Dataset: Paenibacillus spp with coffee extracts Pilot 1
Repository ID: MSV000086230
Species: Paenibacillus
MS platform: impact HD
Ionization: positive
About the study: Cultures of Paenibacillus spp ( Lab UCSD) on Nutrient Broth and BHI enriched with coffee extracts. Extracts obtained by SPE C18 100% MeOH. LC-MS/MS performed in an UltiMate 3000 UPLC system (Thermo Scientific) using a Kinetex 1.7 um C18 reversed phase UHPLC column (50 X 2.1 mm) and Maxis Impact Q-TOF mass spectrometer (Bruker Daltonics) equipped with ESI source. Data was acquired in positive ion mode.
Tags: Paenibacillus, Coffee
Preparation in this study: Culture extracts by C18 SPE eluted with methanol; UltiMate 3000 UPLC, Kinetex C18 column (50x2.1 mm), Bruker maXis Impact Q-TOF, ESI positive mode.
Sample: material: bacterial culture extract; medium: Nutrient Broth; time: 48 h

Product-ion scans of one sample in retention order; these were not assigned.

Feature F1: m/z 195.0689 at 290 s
83.0290:8 110.0436:29 123.0170:19 138.0418:100 195.0685:26

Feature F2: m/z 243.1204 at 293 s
70.0323:8 71.9195:8 98.9462:100 116.9594:55 120.0539:17 124.0653:12 134.9710:26 139.9779:6 152.9833:15 154.0493:20 172.0916:4

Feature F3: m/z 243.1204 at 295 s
98.0324:5 98.9465:100 110.0397:5 116.9592:41 120.0543:18 124.0630:4 132.0549:5 134.9718:30 139.9768:4 152.9849:9 154.0511:4 158.9727:4

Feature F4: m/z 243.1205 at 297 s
71.9208:4 98.0298:7 98.9459:100 110.0434:6 116.9595:28 120.0538:12 124.0596:10 134.9709:14 152.9839:5 154.0526:8 176.9870:4 243.1201:4

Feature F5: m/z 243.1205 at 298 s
83.0288:4 98.0307:6 98.9460:100 116.9591:38 120.0562:10 124.0598:5 134.9718:20 152.9839:6 154.0502:10

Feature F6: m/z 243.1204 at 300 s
70.0301:5 98.0292:5 98.9462:100 99.9518:5 116.9590:56 120.0544:27 124.0639:10 134.9718:16 152.9816:8 153.0416:10 154.0509:11

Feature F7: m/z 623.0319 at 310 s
125.9662:5 269.9232:6 289.9306:7 290.9151:6 329.9493:5 331.9446:15 351.9508:10 393.9638:25 413.9701:15 415.9661:14 455.9829:22 457.9790:6 475.9885:22 477.9854:40 540.0039:100 541.0070:9 558.0156:34 623.0308:72

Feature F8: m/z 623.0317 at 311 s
287.9346:6 289.9308:8 329.9485:6 331.9439:14 351.9512:10 373.9570:6 393.9637:24 395.9608:6 413.9708:14 415.9661:14 455.9822:22 457.9792:6 475.9893:25 477.9854:39 540.0042:100 541.0043:10 558.0137:33 623.0314:71

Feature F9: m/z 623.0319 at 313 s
269.9237:5 289.9311:9 311.9366:5 331.9444:15 351.9525:9 353.9485:5 373.9573:6 393.9640:26 413.9709:15 415.9666:14 455.9828:22 457.9776:6 475.9897:23 477.9859:38 540.0043:100 541.0063:8 558.0147:36 623.0315:76

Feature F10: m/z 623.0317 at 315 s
287.9361:5 289.9321:8 290.9147:6 331.9436:13 351.9516:9 373.9568:5 393.9635:27 395.9600:5 413.9709:16 415.9677:15 455.9840:19 457.9800:6 475.9901:26 477.9854:36 540.0042:100 541.0066:9 558.0156:32 623.0316:72

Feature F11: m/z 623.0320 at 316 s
287.9352:5 289.9320:7 290.9157:5 329.9471:5 331.9436:15 351.9519:10 353.9472:5 393.9632:24 413.9715:15 415.9665:14 455.9831:23 457.9781:7 475.9896:25 477.9855:38 540.0046:100 541.0057:8 558.0156:32 623.0315:74

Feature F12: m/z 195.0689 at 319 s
83.0291:9 109.0118:5 110.0437:28 123.0169:20 138.0418:100 195.0685:25

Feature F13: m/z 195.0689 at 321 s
83.0290:8 109.0118:4 110.0439:31 123.0167:22 138.0419:100 195.0692:28

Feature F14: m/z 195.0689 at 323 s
83.0292:9 110.0438:29 123.0165:19 138.0419:100 195.0687:23

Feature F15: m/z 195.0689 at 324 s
83.0295:8 109.0113:6 110.0437:28 123.0168:17 138.0417:100 139.0442:5 195.0685:27

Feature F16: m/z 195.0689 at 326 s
83.0287:6 109.0122:5 110.0433:27 123.0169:20 138.0417:100 195.0691:23

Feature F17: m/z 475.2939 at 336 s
104.9626:5 251.0323:100 252.0337:12 307.0985:76 308.1025:14 309.1017:5 363.1632:67 364.1672:24 365.1687:5 473.3405:8

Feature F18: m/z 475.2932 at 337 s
251.0328:100 252.0350:15 307.0976:76 308.1021:14 363.1637:47 364.1695:14

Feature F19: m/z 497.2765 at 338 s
166.0731:3 186.9754:4 317.1959:4 385.1509:4 441.2101:48 442.2168:9 443.2172:4 497.2761:100

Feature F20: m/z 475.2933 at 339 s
251.0322:100 252.0353:18 307.0988:68 308.1007:18 363.1633:53 364.1659:13

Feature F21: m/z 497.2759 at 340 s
104.9639:2 195.0683:2 385.1464:5 441.2108:39 442.2181:13 443.2158:2 497.2754:100

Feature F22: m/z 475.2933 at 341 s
251.0322:100 252.0354:18 307.0984:69 308.1019:19 363.1634:44 364.1669:11

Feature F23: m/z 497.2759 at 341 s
235.0322:5 309.1082:5 385.1472:7 441.2115:34 442.2168:9 459.2296:4 497.2747:100

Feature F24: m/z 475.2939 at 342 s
104.9640:4 251.0326:100 252.0354:14 307.0983:79 308.0992:16 363.1632:52 364.1685:14

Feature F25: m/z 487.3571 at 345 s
104.9646:10 186.9809:7 485.1068:11 487.3569:100

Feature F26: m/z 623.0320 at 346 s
269.9244:6 289.9323:7 290.9159:6 331.9441:17 351.9514:11 353.9480:6 373.9565:6 393.9644:26 413.9708:18 415.9664:15 455.9826:22 457.9801:8 475.9897:28 477.9847:43 540.0042:100 541.0081:9 558.0161:35 623.0323:68

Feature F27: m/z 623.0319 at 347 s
125.9657:5 269.9232:7 287.9357:5 289.9303:8 290.9139:5 331.9446:13 351.9515:9 393.9640:27 413.9703:15 415.9666:15 455.9826:20 457.9778:6 475.9895:25 477.9860:34 540.0042:100 541.0089:9 558.0140:30 623.0313:70

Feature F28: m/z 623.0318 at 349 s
269.9246:6 289.9315:6 290.9154:6 329.9485:5 331.9445:12 351.9521:9 353.9466:6 393.9633:25 413.9719:16 415.9646:12 455.9825:20 457.9790:7 475.9884:25 477.9858:38 540.0040:100 541.0085:9 558.0152:31 623.0311:66

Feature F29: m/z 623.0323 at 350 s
125.9658:6 269.9235:6 289.9322:8 331.9428:14 351.9512:8 353.9472:6 393.9643:26 395.9610:6 413.9700:15 415.9665:18 455.9826:20 457.9774:6 475.9904:21 477.9860:39 540.0036:100 541.0064:9 558.0155:35 623.0318:69

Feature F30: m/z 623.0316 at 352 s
269.9229:5 287.9356:7 289.9329:10 290.9151:5 291.9266:5 331.9446:15 351.9508:12 393.9637:26 413.9716:18 415.9657:14 455.9826:22 457.9796:8 475.9900:23 477.9852:37 540.0040:100 541.0054:10 558.0150:34 623.0311:67

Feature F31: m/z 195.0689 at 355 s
83.0288:9 109.0122:6 110.0439:28 123.0159:14 138.0419:100 195.0688:22

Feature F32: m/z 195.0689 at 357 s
83.0300:4 109.0120:5 110.0440:21 123.0174:23 138.0420:100 154.0500:4 195.0686:16

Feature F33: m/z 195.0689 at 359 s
83.0287:9 109.0122:6 110.0434:31 123.0179:20 138.0418:100 139.0456:5 195.0679:24

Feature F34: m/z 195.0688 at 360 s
83.0289:8 110.0433:25 123.0165:17 138.0420:100 139.0432:5 195.0682:24

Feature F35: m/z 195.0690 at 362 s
83.0292:9 110.0436:33 123.0173:16 138.0417:100 195.0696:20

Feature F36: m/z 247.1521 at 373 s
70.0316:6 83.0286:5 107.0327:14 120.0551:8 124.0609:100 125.0644:9 148.0622:22 154.0527:6

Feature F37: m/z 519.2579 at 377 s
104.9639:4 123.0914:7 184.8710:11 226.8632:3 444.3801:8 445.3783:4 517.3740:4 517.4661:6 519.2582:100

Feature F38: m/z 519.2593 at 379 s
104.9627:6 123.0902:8 158.9398:4 172.9577:5 184.8700:8 381.2900:6 444.3870:7 445.3810:4 446.3989:7 447.3991:4 516.4014:4 517.4327:4 517.4693:11 519.2595:100

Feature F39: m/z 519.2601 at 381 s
123.0896:17 184.8718:8 381.2924:8 444.3764:9 445.3775:4 446.4059:5 517.3829:5 517.4662:12 519.2576:100

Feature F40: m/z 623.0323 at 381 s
287.9358:6 289.9301:8 309.9410:6 331.9431:15 333.9374:6 351.9519:10 373.9547:5 393.9640:28 413.9720:16 415.9663:14 455.9801:22 457.9745:7 475.9883:23 477.9852:36 540.0029:100 541.0057:8 558.0144:35 623.0305:71

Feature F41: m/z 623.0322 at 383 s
289.9312:7 290.9172:5 329.9494:5 331.9438:15 351.9498:8 393.9646:25 395.9582:5 413.9719:14 415.9661:12 455.9824:17 457.9802:6 475.9903:23 477.9850:39 478.9786:6 540.0048:100 541.0055:8 558.0140:31 623.0315:71

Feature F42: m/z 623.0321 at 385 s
269.9223:5 289.9314:9 290.9152:5 329.9508:5 331.9441:12 351.9525:11 353.9482:5 393.9631:24 413.9716:12 415.9671:15 455.9817:20 457.9821:6 475.9902:24 477.9862:40 540.0034:100 541.0060:8 558.0160:36 623.0312:73

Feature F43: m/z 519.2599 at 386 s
123.0910:12 184.8708:11 444.3764:5 445.3886:4 479.2600:3 517.4600:6 519.2585:100

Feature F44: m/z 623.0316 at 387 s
269.9250:6 289.9324:6 329.9472:6 331.9442:14 333.9390:7 351.9515:10 353.9465:6 393.9648:29 413.9717:17 415.9664:13 455.9817:21 457.9809:7 475.9901:26 477.9859:40 540.0049:100 541.0062:10 558.0144:34 623.0302:78

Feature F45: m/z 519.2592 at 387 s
104.9635:4 123.0918:5 184.8701:13 228.9663:3 252.8622:4 301.1956:3 378.3282:3 444.3777:12 445.3781:3 446.3957:5 517.4719:3 519.2574:100

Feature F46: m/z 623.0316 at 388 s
289.9291:10 290.9150:7 291.9284:7 329.9471:7 331.9431:15 333.9370:7 351.9485:10 393.9643:30 413.9702:21 415.9642:17 455.9830:21 457.9776:8 475.9899:28 477.9833:49 540.0042:100 541.0062:13 558.0152:40 623.0325:90

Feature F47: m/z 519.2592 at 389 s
90.9457:3 123.0915:6 128.9261:4 134.9803:3 172.9631:3 184.8692:15 444.3794:10 446.3977:6 517.3673:6 517.4705:9 519.2583:100

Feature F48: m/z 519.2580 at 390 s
90.9454:3 104.9646:8 123.0903:8 128.9299:2 184.8693:13 346.7805:3 444.3796:5 446.3955:3 517.4736:5 519.2591:100

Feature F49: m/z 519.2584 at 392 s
104.9638:6 123.0892:3 184.8672:6 185.8679:3 444.3783:3 446.3924:4 517.3721:3 517.4634:5 519.2578:100

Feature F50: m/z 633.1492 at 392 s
104.9619:7 184.8691:11 214.9500:18 228.9661:8 252.8617:5 301.0425:6 356.0652:6 357.0599:5 630.4857:5 631.4904:10 633.1473:100

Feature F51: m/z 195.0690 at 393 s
83.0294:6 109.0122:5 110.0436:23 123.0165:16 138.0421:100 139.0442:5 195.0688:23

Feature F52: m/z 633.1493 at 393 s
104.9650:7 184.8676:7 186.9756:9 214.9516:12 228.9691:5 254.9670:5 266.8812:5 284.9970:6 300.0584:7 329.2318:42 330.2341:5 633.1484:100

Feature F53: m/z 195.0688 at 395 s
83.0291:7 109.0116:4 110.0440:27 123.0161:17 138.0421:100 139.0457:5 195.0691:23

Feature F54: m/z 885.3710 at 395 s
91.0237:11 119.0589:96 120.0630:10 377.0481:20 455.0966:8 495.1299:10 571.1647:10 649.2114:40 650.2123:10 689.2423:45 690.2476:18 729.2748:13 767.2913:76 768.2963:33 769.3026:8 807.3254:50 808.3265:24 885.3714:100

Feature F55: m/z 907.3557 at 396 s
515.1927:1 907.3546:100

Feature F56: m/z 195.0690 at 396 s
83.0288:8 109.0126:9 110.0439:26 123.0173:14 138.0420:100 195.0687:22

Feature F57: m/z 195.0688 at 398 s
83.0291:10 109.0121:5 110.0433:34 123.0167:19 138.0421:100 195.0685:22

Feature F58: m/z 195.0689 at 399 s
83.0287:5 109.0124:5 110.0440:29 123.0170:15 138.0419:100 139.0421:5 195.0681:22

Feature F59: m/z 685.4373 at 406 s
128.9270:1 184.8728:1 186.9760:1 214.9479:1 226.8581:1 228.9722:1 240.9512:1 254.9696:1 346.7767:1 421.1335:2 519.2543:4 520.2594:1 523.4667:1 683.2752:1 683.4359:1 683.6685:1 685.4369:100

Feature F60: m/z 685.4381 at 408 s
120.9405:2 123.0155:1 163.9881:2 184.8710:1 188.9491:1 195.0677:2 214.9518:1 254.9688:1 421.1301:1 422.1288:1 519.2589:4 523.4630:1 545.4457:1 685.4373:100

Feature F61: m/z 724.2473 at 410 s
172.9563:4 519.2562:5 685.4388:100 686.4423:34 687.4481:8 724.2465:44

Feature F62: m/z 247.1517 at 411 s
83.0299:9 107.0322:8 124.0610:100 125.0653:9 148.0635:38 165.0901:13 184.8683:5

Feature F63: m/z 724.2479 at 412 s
519.2548:7 685.4352:100 686.4424:37 687.4401:5 709.9843:5 724.2481:45

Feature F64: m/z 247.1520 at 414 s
83.0290:9 107.0311:6 124.0607:100 125.0634:12 148.0638:32 165.0924:7

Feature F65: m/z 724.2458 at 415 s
184.8686:4 685.4377:100 686.4379:34 687.4391:5 724.2457:38

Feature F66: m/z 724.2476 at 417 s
519.2625:4 685.4365:100 686.4385:33 687.4410:8 721.4103:5 724.2473:52

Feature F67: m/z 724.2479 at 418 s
186.1040:5 519.2653:5 685.4362:100 686.4392:49 687.4457:10 695.2303:5 709.9857:5 710.4857:4 720.7354:5 724.2479:67

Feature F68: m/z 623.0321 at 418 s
269.9243:8 289.9259:8 290.9131:10 329.9454:8 331.9437:11 351.9478:8 393.9625:22 395.9593:7 413.9692:17 415.9673:16 455.9825:24 475.9892:18 477.9853:41 478.9876:7 540.0032:100 541.0052:10 558.0126:35 623.0301:77

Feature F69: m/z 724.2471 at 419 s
519.2509:4 685.4355:100 686.4410:37 687.4410:11 709.7296:4 724.2464:50

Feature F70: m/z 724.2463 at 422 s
519.2601:5 685.4386:100 686.4404:38 687.4446:7 709.7355:5 709.9821:8 720.7465:5 720.9996:7 721.4935:4 724.2464:59

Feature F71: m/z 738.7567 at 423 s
184.8684:5 435.2805:5 519.2589:14 520.2648:7 587.5509:5 695.2352:6 699.4937:6 723.9968:20 724.2430:40 724.4987:30 724.7449:21 724.9886:8 725.2542:5 735.2625:6 735.3044:8 735.5073:5 735.7422:7 738.7554:100

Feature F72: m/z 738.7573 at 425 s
214.9511:7 228.9670:8 519.2617:11 587.5533:6 691.5157:7 694.9795:6 695.2252:8 695.4796:8 695.7244:6 723.9914:23 724.2479:47 724.4951:40 724.7485:18 725.0059:6 735.0011:7 735.2509:9 735.5060:9 738.7571:100

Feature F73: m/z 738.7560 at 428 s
228.9656:4 519.2607:7 520.2523:5 587.5494:11 588.5580:4 695.2324:6 695.7362:6 723.9915:23 724.2462:43 724.4959:32 724.7498:26 724.9976:22 735.2548:5 735.4968:7 735.8946:6 736.0113:8 736.4963:5 738.7592:100

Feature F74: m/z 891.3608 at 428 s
172.9577:1 184.8703:1 228.9659:1 415.1381:8 416.1342:1 499.1944:1 519.2595:1 587.5408:1 753.4923:1 845.3079:1 854.6044:1 854.8242:1 855.5862:1 869.6060:1 870.8456:1 889.8240:1 891.3594:100
